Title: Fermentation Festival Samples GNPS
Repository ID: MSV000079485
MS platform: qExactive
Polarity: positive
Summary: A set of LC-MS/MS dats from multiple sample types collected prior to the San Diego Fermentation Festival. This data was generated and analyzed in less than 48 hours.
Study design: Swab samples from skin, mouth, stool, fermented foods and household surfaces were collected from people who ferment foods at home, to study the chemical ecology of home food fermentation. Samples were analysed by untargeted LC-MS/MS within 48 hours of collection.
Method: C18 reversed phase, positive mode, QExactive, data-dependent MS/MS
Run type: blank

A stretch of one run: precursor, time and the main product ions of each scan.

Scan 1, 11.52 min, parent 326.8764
<Mz>102.943 120.947 133.023 137.120 158.964 190.970 241.825</Mz>
<h>182 179 196 173 1000 358 195</h>

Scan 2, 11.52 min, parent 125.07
<Mz>107.061 108.064 125.071</Mz>
<h>9 14 1000</h>

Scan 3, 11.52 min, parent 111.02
<Mz>111.055 111.067 111.092</Mz>
<h>44 105 1000</h>

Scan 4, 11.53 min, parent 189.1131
<Mz>107.061 118.949 120.965 121.973 148.087 172.087 189.113</Mz>
<h>488 10 11 20 638 18 1000</h>

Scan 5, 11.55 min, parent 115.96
<Mz>110.959</Mz>
<h>1000</h>

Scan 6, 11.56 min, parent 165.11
<Mz>107.061 113.964 114.965 119.969 120.976 123.092 124.087 131.974 132.975 141.978 148.087 165.113</Mz>
<h>412 49 20 18 12 14 402 14 12 107 851 1000</h>

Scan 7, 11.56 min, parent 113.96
<Mz>100.006 113.964</Mz>
<h>441 1000</h>

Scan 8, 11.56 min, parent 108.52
<Mz>108.081</Mz>
<h>1000</h>

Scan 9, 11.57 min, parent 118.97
<Mz>100.957 109.989 113.964 118.968</Mz>
<h>83 58 64 1000</h>

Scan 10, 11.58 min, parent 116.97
<Mz>100.112 113.964 116.972</Mz>
<h>322 1000 881</h>

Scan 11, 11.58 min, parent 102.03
<Mz>100.006</Mz>
<h>1000</h>

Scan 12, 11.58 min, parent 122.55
<Mz>100.025 113.964 116.967 118.035</Mz>
<h>1000 75 42 251</h>
